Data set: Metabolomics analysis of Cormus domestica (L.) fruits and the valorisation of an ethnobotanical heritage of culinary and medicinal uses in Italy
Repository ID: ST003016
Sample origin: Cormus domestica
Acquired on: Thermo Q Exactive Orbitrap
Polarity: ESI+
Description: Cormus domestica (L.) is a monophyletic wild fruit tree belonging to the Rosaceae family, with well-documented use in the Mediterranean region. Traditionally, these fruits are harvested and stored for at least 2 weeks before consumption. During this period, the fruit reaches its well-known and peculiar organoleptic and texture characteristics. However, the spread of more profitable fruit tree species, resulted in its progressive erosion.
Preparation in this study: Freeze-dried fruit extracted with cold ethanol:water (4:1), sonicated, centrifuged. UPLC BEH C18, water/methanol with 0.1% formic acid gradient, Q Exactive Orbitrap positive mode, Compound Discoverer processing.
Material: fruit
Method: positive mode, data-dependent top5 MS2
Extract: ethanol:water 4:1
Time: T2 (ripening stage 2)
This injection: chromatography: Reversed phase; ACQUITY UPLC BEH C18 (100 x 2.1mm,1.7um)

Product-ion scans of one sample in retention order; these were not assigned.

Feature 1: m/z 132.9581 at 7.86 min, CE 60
123.0140 | 22; 119.0191 | 28; 105.0034 | 100; 104.9636 | 5; 101.0083 | 3; 91.0240 | 4; 90.9478 | 7; 86.9928 | 58; 72.9372 | 9; 68.9822 | 18; 59.9303 | 4; 56.9424 | 14

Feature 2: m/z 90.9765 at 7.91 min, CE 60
65.0385 | 56; 62.9816 | 19; 61.0285 | 100

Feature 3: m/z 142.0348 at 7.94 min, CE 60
137.0299 | 4; 136.9534 | 3; 131.9743 | 32; 128.0194 | 56; 127.9792 | 6; 123.0139 | 17; 119.0193 | 14; 118.9673 | 7; 118.0352 | 22; 114.9643 | 9; 114.0921 | 3; 113.9639 | 50; 110.0088 | 5; 105.0035 | 100; 101.0087 | 3; 100.8946 | 3; 100.0244 | 54; 90.9477 | 29; 86.9929 | 52; 82.0139 | 9; 74.9529 | 4; 72.9372 | 42; 68.9823 | 24; 64.9273 | 24; 59.9303 | 8; 58.0654 | 3; 56.9424 | 67; 55.9345 | 8

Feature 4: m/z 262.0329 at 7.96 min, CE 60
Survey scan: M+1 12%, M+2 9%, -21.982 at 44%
262.0349 | 100; 205.9726 | 82; 116.8959 | 31; 69.0703 | 32; 58.0652 | 31

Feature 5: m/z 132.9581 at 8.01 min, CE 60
123.0140 | 20; 122.9740 | 3; 119.0191 | 28; 105.0034 | 100; 104.9635 | 6; 101.0085 | 3; 91.0242 | 5; 90.9478 | 8; 86.9928 | 54; 72.9372 | 9; 68.9822 | 18; 59.9304 | 4; 56.9424 | 12

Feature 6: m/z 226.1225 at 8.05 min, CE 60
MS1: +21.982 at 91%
181.1014 | 3; 91.0543 | 100; 65.0387 | 5

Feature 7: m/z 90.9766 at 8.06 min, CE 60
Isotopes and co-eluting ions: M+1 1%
73.0841 | 27; 65.0386 | 54; 62.9817 | 39; 61.0285 | 100; 59.0492 | 45

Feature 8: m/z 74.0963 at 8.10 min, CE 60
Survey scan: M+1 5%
74.0965 | 100; 56.0497 | 1

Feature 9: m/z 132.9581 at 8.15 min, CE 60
123.0139 | 18; 122.9739 | 3; 119.0191 | 28; 118.9673 | 3; 105.0034 | 100; 104.9634 | 6; 101.0086 | 4; 91.0241 | 5; 90.9477 | 7; 86.9928 | 59; 72.9372 | 8; 68.9822 | 19; 59.9304 | 4; 56.9424 | 13

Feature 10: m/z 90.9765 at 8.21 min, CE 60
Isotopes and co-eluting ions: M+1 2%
65.0385 | 28; 62.9819 | 17; 61.0286 | 100; 59.0493 | 26

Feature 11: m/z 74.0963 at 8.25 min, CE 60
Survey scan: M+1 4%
74.0965 | 100; 56.0497 | 2

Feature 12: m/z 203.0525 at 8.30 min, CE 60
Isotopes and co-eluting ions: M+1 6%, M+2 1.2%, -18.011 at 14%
203.0529 | 100; 126.9547 | 1

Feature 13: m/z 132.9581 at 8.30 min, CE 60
123.0140 | 18; 122.9740 | 3; 119.0191 | 30; 105.0034 | 100; 104.9636 | 6; 91.0241 | 6; 90.9478 | 9; 86.9928 | 57; 72.9372 | 10; 68.9822 | 19; 59.9304 | 3; 56.9424 | 13

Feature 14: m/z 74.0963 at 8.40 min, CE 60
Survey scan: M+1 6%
74.0965 | 100; 56.0497 | 1

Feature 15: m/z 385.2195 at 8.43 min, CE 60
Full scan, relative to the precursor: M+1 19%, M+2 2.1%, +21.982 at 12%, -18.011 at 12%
385.2202 | 100; 371.8087 | 2; 309.2452 | 2; 253.1410 | 1; 249.8232 | 1; 243.8602 | 2; 168.8459 | 2; 165.1433 | 1; 91.9279 | 1; 79.0540 | 1; 76.0238 | 1; 56.9649 | 1

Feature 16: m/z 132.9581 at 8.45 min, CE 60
123.0140 | 19; 119.0191 | 28; 105.0034 | 100; 104.9635 | 4; 101.0084 | 4; 91.0241 | 6; 90.9478 | 8; 86.9928 | 61; 72.9372 | 8; 68.9822 | 20; 59.9304 | 4; 56.9424 | 13

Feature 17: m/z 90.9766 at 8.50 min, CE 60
65.0386 | 47; 62.9817 | 53; 61.0285 | 100; 59.0494 | 26

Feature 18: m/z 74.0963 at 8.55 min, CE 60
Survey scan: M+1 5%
74.0965 | 100; 56.0497 | 1

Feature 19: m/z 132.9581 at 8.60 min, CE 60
123.0140 | 17; 119.0191 | 27; 105.0034 | 100; 104.9635 | 5; 101.0086 | 4; 91.0241 | 5; 90.9478 | 7; 86.9928 | 63; 72.9372 | 8; 68.9822 | 22; 59.9304 | 4; 56.9424 | 13

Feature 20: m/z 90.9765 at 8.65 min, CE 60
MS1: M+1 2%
65.0386 | 67; 62.9817 | 63; 61.0285 | 100; 59.0494 | 37

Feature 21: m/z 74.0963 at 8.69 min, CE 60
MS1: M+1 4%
74.0965 | 100; 56.0497 | 1

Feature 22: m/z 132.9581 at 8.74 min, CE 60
123.0139 | 18; 119.0191 | 28; 105.0034 | 100; 104.9636 | 5; 101.0084 | 3; 91.0241 | 5; 90.9478 | 7; 86.9928 | 67; 72.9372 | 9; 68.9822 | 23; 59.9304 | 3; 56.9424 | 13

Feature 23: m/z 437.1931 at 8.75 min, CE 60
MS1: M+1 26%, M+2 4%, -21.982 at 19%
437.1943 | 100; 303.1205 | 2

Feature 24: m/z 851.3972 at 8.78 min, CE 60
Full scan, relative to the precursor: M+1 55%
437.1942 | 100

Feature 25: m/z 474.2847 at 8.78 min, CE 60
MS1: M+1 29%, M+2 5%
60.0810 | 100

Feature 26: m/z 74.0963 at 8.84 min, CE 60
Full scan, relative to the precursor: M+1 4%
74.0965 | 100; 56.0497 | 1

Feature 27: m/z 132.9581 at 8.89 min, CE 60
123.0139 | 17; 119.0191 | 29; 105.0034 | 100; 104.9635 | 4; 101.0085 | 3; 91.0241 | 5; 90.9478 | 6; 86.9928 | 67; 72.9372 | 8; 68.9822 | 24; 59.9304 | 3; 56.9424 | 13

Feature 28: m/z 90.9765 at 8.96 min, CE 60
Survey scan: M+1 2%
65.0386 | 35; 62.9819 | 29; 61.0285 | 100; 59.0492 | 39

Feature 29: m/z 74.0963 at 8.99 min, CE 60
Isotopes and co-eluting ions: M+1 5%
74.0965 | 100; 56.0497 | 1

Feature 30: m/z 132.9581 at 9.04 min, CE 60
123.0139 | 16; 119.0191 | 31; 105.0034 | 100; 104.9634 | 4; 101.0085 | 4; 91.0241 | 6; 90.9477 | 6; 86.9928 | 69; 72.9372 | 7; 68.9822 | 26; 59.9304 | 3; 56.9424 | 13
